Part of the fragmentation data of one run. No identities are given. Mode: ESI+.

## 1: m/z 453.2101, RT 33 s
253.1542(1);262.1247(1);314.1387(1);320.0920(1);329.9057(1);393.2064(2);394.2165(1);451.2138(13);453.2101(100)

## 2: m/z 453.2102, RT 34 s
393.2100(3);420.8395(1);451.2134(22);453.2086(100)

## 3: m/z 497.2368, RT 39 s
133.0855(2);155.9860(1);214.1511(2);257.0786(1);261.1465(1);262.1294(2);306.0436(1);397.8842(1);399.9475(1);416.8882(1);438.2342(2);494.2563(1);495.2422(24);497.2352(100)

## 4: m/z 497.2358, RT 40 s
133.0229(1);139.0524(1);144.0937(1);153.0539(2);162.9647(1);211.1220(1);276.0254(2);287.1559(1);344.0219(1);397.2012(1);437.2364(4);494.2695(1);495.2440(16);497.2339(100)

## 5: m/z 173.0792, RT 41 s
86.0994(12);89.9417(9);90.9069(14);97.0646(12);114.0604(16);116.9693(17);128.1079(12);132.1008(9);143.9950(14);145.9857(12);150.0094(4);173.0776(100)

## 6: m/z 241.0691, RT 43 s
90.0639(8);112.0819(11);121.0908(12);126.0527(8);128.9533(8);135.0455(9);163.9964(6);181.0474(63);181.1218(11);198.0245(11);211.9437(8);223.0264(7);239.0913(8);241.0679(100)

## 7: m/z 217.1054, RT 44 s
84.9618(9);97.0670(16);111.0478(6);144.0820(28);145.0838(8);146.9896(8);151.0086(9);151.9766(9);156.1024(6);165.0068(7);217.1069(100)

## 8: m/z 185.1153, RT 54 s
92.0481(4);116.9702(4);117.9808(18);126.0883(4);132.9754(7);141.9565(5);143.9946(4);159.9719(4);160.9706(6);166.9631(6);169.1278(5);177.9769(4);181.9518(5);185.1154(100)

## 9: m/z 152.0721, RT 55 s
89.0597(7);105.0051(11);106.9922(5);123.1146(11);124.0385(55);130.0464(9);133.9228(9);152.0701(100)

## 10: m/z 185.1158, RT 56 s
92.9000(6);97.9679(5);102.9457(6);113.9674(9);114.9683(9);116.9734(19);117.9752(13);119.9494(6);119.9768(9);127.9763(4);176.0949(7);179.9539(4);181.9546(4);185.1153(100)

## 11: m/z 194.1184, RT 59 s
89.0605(12);123.0426(9);134.1102(12);135.0426(24);135.0933(12);148.9924(10);149.0219(15);151.0959(8);166.1250(8);169.9570(11);170.9740(12);171.0506(16);175.9676(9);194.1160(100)

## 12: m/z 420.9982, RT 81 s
81.0351(12);147.0047(13);149.0240(15);156.9461(12);184.0995(12);186.0229(16);226.9922(12);238.9847(28);256.0833(14);331.2144(13);337.1944(14);368.1738(12);386.1229(15);419.0060(100)

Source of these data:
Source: Homo sapiens
Acquired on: maXis
Extract: 90% ethanol
Method: RP C18 LC-MS/MS positive, maXis qTOF
Material: feces (swab extract)
Title: AMG 500 antibiotics 09222016
Repository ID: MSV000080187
